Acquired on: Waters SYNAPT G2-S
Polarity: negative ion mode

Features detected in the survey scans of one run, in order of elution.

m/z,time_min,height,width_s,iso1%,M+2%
435.224,5.31,9.0e2,6,-,-
271.061,5.31,4.0e2,10,-,-
241.883,5.31,3.8e2,26,-,-
473.147,5.34,3.2e3,6,21,8
270.134,5.34,9.3e2,8,-,-
256.156,5.34,7.7e2,10,-,-
245.140,5.34,6.9e2,6,-,-
571.114,5.34,5.2e2,6,-,-
510.044,5.34,4.0e2,18,-,-
152.918,5.34,3.8e2,14,-,-
299.186,5.34,3.2e2,7,-,-
352.823,5.34,3.0e2,8,-,-
339.108,5.36,1.1e3,7,-,-
268.037,5.36,1.1e3,23,-,-
282.136,5.36,6.7e2,5,-,-
186.930,5.36,5.4e2,16,-,-
268.155,5.36,4.0e2,13,-,-
459.225,5.36,3.8e2,7,-,-
316.071,5.38,3.2e2,6,-,-
283.061,5.39,3.6e3,38,-,-
473.073,5.39,1.8e3,7,26,-
266.140,5.39,1.7e3,5,21,-
297.041,5.39,1.3e3,6,-,-
306.063,5.39,1.1e3,6,-,-
263.130,5.39,8.7e2,7,26,-
259.097,5.39,7.6e2,4,-,-
254.101,5.39,4.9e2,6,-,-
240.043,5.39,3.6e2,23,-,-
368.033,5.39,3.1e2,5,-,-
449.110,5.41,4.1e3,5,22,-
433.114,5.41,2.5e3,5,27,-
273.077,5.41,1.3e3,5,-,-
199.134,5.41,7.4e2,5,-,-
323.079,5.41,6.3e2,5,-,-
547.079,5.41,6.1e2,6,-,-
286.040,5.41,5.0e2,6,-,-
531.081,5.41,4.4e2,6,-,-
142.123,5.41,4.2e2,4,-,-
347.186,5.41,3.9e2,4,-,-
495.054,5.41,3.4e2,5,-,-
375.164,5.41,3.3e2,7,-,-
527.050,5.41,3.1e2,12,-,-
571.043,5.41,3.1e2,11,-,-
232.995,5.43,5.2e2,13,-,-
157.124,5.43,4.3e2,5,-,-
352.825,5.43,2.8e2,15,-,-
463.257,5.43,2.7e2,15,-,-
381.014,5.43,2.7e2,30,-,-
191.144,5.44,9.3e2,4,-,-
299.056,5.44,6.4e2,10,-,-
360.114,5.44,3.9e2,15,-,-
240.125,5.44,3.2e2,6,-,-
439.162,5.46,3.5e3,6,27,-
268.038,5.46,9.8e2,11,-,-
509.040,5.46,8.2e2,33,-,-
238.892,5.46,6.0e2,9,-,-
461.144,5.46,3.8e2,7,-,-
201.113,5.48,3.3e3,6,-,-
243.124,5.48,1.3e3,6,-,-
319.047,5.48,1.1e3,5,-,-
341.030,5.48,5.9e2,6,-,-
379.036,5.48,4.1e2,21,-,-
321.158,5.48,3.8e2,5,-,-
559.112,5.48,2.9e2,8,-,-
371.081,5.50,4.5e3,6,20,-
221.080,5.50,4.0e3,6,-,-
473.146,5.50,2.0e3,7,33,-
280.120,5.50,7.2e2,6,-,-
356.996,5.50,6.4e2,5,-,-
116.928,5.50,5.9e2,30,-,-
285.170,5.50,5.3e2,9,-,-
211.097,5.50,5.2e2,5,-,-
417.213,5.50,4.6e2,6,-,-
299.022,5.50,3.4e2,5,-,-
410.129,5.52,2.5e3,8,18,-
527.084,5.52,1.1e3,5,-,-
377.183,5.52,6.6e2,5,-,-
272.151,5.52,6.2e2,7,-,-
530.080,5.52,4.9e2,7,-,-
149.024,5.52,4.3e2,7,-,-
219.105,5.54,3.5e2,18,-,-
282.145,5.54,3.2e2,11,-,-
174.956,5.56,8.7e2,61,-,-
388.170,5.56,6.5e2,4,-,-
273.171,5.56,5.0e2,6,-,-
269.141,5.56,4.8e2,11,-,-
363.180,5.56,3.4e2,9,-,-
313.166,5.56,3.3e2,12,-,-
226.918,5.56,2.7e2,58,-,-
229.017,5.58,7.5e2,22,-,-
459.235,5.58,7.2e2,7,-,-
463.126,5.58,4.0e2,5,-,-
366.002,5.58,3.3e2,19,-,-
310.106,5.58,2.9e2,6,-,-
403.199,5.58,2.9e2,4,-,-
218.997,5.58,2.9e2,37,-,-
242.140,5.59,3.8e3,6,14,-
395.172,5.59,2.0e3,6,18,-
270.135,5.59,1.3e3,4,-,-
116.035,5.59,1.3e3,5,-,-
362.090,5.59,7.1e2,6,-,-
259.098,5.59,4.4e2,4,-,-
261.008,5.59,4.2e2,33,-,-
349.087,5.59,3.9e2,7,-,-
295.156,5.59,3.2e2,18,-,-
459.095,5.61,1.4e3,5,-,-
447.130,5.61,7.2e2,5,-,-
473.135,5.61,4.3e2,5,-,-
345.156,5.61,3.9e2,4,-,-
187.098,5.61,3.2e2,7,-,-
415.163,5.61,2.9e2,4,-,-
196.098,5.63,2.0e3,4,-,-
397.149,5.63,1.4e3,5,-,-
301.073,5.63,9.5e2,3,-,-
495.118,5.63,7.2e2,4,-,-
267.067,5.64,1.8e3,4,21,-
364.998,5.64,1.7e3,21,-,-
252.042,5.64,1.0e3,5,-,-
413.183,5.64,8.2e2,4,-,-
287.107,5.64,8.0e2,20,-,-
445.075,5.64,6.2e2,7,-,-
452.197,5.64,5.8e2,6,-,-
477.142,5.64,4.7e2,4,-,-
224.047,5.64,3.4e2,17,-,-
543.028,5.64,2.6e2,9,-,-
199.007,5.66,4.4e3,23,11,-
431.229,5.66,1.0e3,6,31,-
299.186,5.66,6.7e2,6,-,-
254.140,5.66,5.7e2,3,-,-
191.020,5.66,5.4e2,28,-,-
372.144,5.66,4.9e2,12,-,-
365.088,5.66,2.9e2,9,-,-
429.171,5.66,2.8e2,9,-,-
449.111,5.68,3.8e3,5,-,-
318.064,5.68,1.5e3,8,-,-
266.102,5.68,9.5e2,7,-,-
280.120,5.68,9.5e2,7,-,-
415.188,5.68,8.8e2,11,-,-
298.040,5.68,6.0e2,6,-,-
273.077,5.68,5.0e2,6,-,-
376.145,5.68,3.7e2,39,-,-
433.114,5.68,3.4e2,6,-,-
307.133,5.68,3.1e2,8,-,-
527.032,5.68,2.7e2,15,-,-
155.108,5.71,4.8e3,5,-,-
199.097,5.71,3.3e3,7,-,-
507.152,5.71,1.8e3,5,-,-
285.041,5.71,1.7e3,8,15,-
221.080,5.71,1.7e3,4,-,-
445.246,5.71,1.2e3,7,-,-
401.147,5.71,7.3e2,5,-,-
621.113,5.71,4.7e2,15,-,-
479.105,5.71,4.7e2,6,-,-
285.135,5.72,4.3e3,7,-,-
358.134,5.72,3.7e3,9,26,-
463.127,5.72,3.1e3,3,-,-
241.145,5.72,2.1e3,6,-,-
287.187,5.72,2.0e3,5,-,-
297.171,5.72,7.1e2,10,-,-
251.131,5.72,7.1e2,5,-,-
185.118,5.72,6.6e2,4,-,-
266.141,5.72,6.4e2,6,-,-
195.046,5.72,3.7e2,13,-,-
555.117,5.72,3.1e2,16,-,-
471.085,5.72,2.9e2,14,-,-
245.140,5.74,2.9e3,10,-,-
199.117,5.74,2.1e3,8,-,-
349.203,5.74,1.3e3,4,-,-
218.022,5.74,4.3e2,15,-,-
405.073,5.74,3.6e2,13,-,-
637.142,5.74,2.9e2,17,-,-
335.006,5.76,3.5e3,13,14,-
371.136,5.76,2.8e3,5,19,-
557.135,5.76,1.8e3,23,33,-
385.151,5.76,1.7e3,5,26,-
401.182,5.76,1.3e3,4,-,-
354.991,5.76,1.2e3,16,21,-
513.073,5.76,1.2e3,31,-,-
507.118,5.76,1.1e3,3,-,-
473.111,5.76,1.0e3,4,-,-
119.050,5.76,8.5e2,23,-,-
311.114,5.76,6.8e2,4,-,-
315.181,5.76,3.4e2,36,-,-
544.052,5.76,3.1e2,20,-,-
289.112,5.76,3.0e2,15,-,-
429.214,5.78,2.1e3,7,-,-
459.224,5.78,1.5e3,5,14,-
443.193,5.78,1.4e3,5,28,-
409.178,5.78,1.1e3,4,-,-
439.165,5.78,8.7e2,3,-,-
242.997,5.78,4.6e2,17,-,-
363.167,5.79,3.6e3,4,-,-
351.004,5.79,2.1e3,12,21,-
373.152,5.79,1.1e3,3,-,-
367.177,5.79,9.5e2,14,-,-
359.172,5.79,8.2e2,4,-,-
301.149,5.79,7.4e2,4,-,-
243.124,5.79,6.7e2,5,-,-
452.958,5.79,6.4e2,16,-,-
130.966,5.79,4.3e2,61,-,-
